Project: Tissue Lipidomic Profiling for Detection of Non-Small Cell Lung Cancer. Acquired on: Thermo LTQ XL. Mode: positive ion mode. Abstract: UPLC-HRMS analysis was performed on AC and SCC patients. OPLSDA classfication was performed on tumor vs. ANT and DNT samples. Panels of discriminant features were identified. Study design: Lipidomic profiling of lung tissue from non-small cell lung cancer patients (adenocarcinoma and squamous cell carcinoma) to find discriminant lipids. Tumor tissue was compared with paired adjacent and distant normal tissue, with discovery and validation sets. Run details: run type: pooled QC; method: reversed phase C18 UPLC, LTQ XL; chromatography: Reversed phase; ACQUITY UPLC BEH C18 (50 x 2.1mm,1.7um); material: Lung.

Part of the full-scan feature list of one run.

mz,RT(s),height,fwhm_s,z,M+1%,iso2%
627.496,624,1.3e4,13,-,-,-
192.140,624,1.1e4,8,-,-,-
750.589,624,7.1e4,18,-,-,-
542.539,624,1.8e4,14,-,-,-
627.508,624,1.6e4,9,-,-,-
603.507,624,1.3e4,7,-,-,-
577.480,624,1.3e4,7,-,-,-
195.122,624,1.2e4,20,-,-,-
54.022,624,9.5e3,17,-,-,-
820.617,625,7.1e4,17,-,-,-
687.197,625,4.5e4,15,-,-,-
198.993,625,3.7e4,8,-,-,-
769.580,625,2.6e4,10,-,-,-
714.541,625,1.8e4,7,-,-,-
1229.797,625,1.8e4,5,-,-,-
769.532,625,1.5e4,4,-,-,-
746.623,625,1.3e4,12,-,-,-
54.026,625,9.0e3,11,-,-,-
758.602,626,2.0e4,13,-,-,-
799.626,626,1.3e4,10,-,-,-
256.175,626,1.1e4,5,-,-,-
70.939,627,2.0e4,7,-,-,-
124.038,627,1.6e4,13,-,-,-
772.562,627,1.3e4,9,-,-,-
783.637,627,9.6e3,11,-,-,-
775.601,628,1.0e5,19,-,-,-
69.044,628,8.6e4,13,-,-,-
821.622,628,2.9e4,18,-,-,-
745.618,628,2.4e4,15,-,-,-
824.639,628,2.2e4,15,-,-,-
198.996,628,1.5e4,9,-,-,-
197.210,628,1.2e4,8,-,-,-
758.566,628,1.2e4,30,-,-,-
732.609,628,1.1e4,10,-,-,-
358.366,628,9.4e3,16,-,-,-
103.130,629,2.1e4,13,-,-,-
225.148,629,1.6e4,16,-,-,-
768.600,629,1.5e4,6,-,-,-
82.729,630,8.6e4,11,-,-,-
759.608,630,1.2e4,7,-,-,-
768.575,631,4.1e4,4,-,-,-
59.048,631,3.2e4,12,-,-,-
577.491,631,1.7e4,6,-,-,-
88.514,631,1.1e4,5,-,-,-
856.586,631,8.2e3,7,-,-,-
81.620,631,7.3e3,10,-,-,-
862.628,631,6.4e3,14,-,-,-
429.648,631,2.0e4,10,-,-,-
197.049,631,1.1e4,9,-,-,-
315.661,631,8.8e3,10,-,-,-
198.986,632,3.2e4,4,-,-,-
776.615,632,1.6e4,12,-,-,-
758.573,632,1.4e4,4,-,-,-
280.162,632,1.2e4,24,-,-,-
188.127,632,9.1e3,16,-,-,-
150.112,632,9.1e3,8,-,-,-
53.521,632,7.7e3,11,-,-,-
78.916,632,5.6e3,4,-,-,-
90.054,633,1.7e4,5,-,-,-
603.519,633,1.4e4,9,-,-,-
79.989,633,1.3e4,10,-,-,-
184.072,633,1.1e4,12,-,-,-
688.197,633,1.0e4,4,-,-,-
209.153,633,9.1e3,15,-,-,-
74.059,633,8.2e3,6,-,-,-
251.143,633,7.7e3,5,-,-,-
60.420,633,7.4e3,8,-,-,-
429.403,634,2.3e4,13,-,-,-
130.158,634,1.7e4,27,-,-,-
312.252,634,9.6e3,11,-,-,-
141.113,634,8.5e3,8,-,-,-
228.195,634,7.9e3,9,-,-,-
54.028,634,7.9e3,7,-,-,-
60.080,635,3.0e4,16,-,-,-
786.575,635,9.0e3,6,-,-,-
297.261,636,1.1e4,25,-,-,-
279.747,636,5.1e3,8,-,-,-
735.625,637,2.2e4,17,-,-,-
61.039,637,8.1e3,6,-,-,-
553.535,638,2.6e4,12,1,40,-
238.094,638,8.0e3,10,-,-,-
703.573,638,6.1e3,5,-,-,-
154.674,638,5.2e3,6,-,-,-
718.544,639,5.1e4,13,-,-,-
802.572,639,8.1e3,11,-,-,-
230.175,639,4.7e3,5,-,-,-
718.479,639,8.2e3,4,-,-,-
54.024,639,5.1e3,5,-,-,-
552.532,640,8.0e4,14,-,-,-
197.128,640,4.1e4,4,-,-,-
59.061,640,1.7e4,3,-,-,-
771.634,640,7.3e3,9,-,-,-
502.314,640,6.7e3,6,-,-,-
62.059,641,2.1e4,12,-,-,-
105.041,641,1.1e4,21,-,-,-
734.622,642,1.0e5,18,-,-,-
837.616,642,6.3e4,14,-,-,-
740.553,642,1.4e4,11,-,-,-
197.209,642,8.5e3,4,-,-,-
60.419,642,6.4e3,9,-,-,-
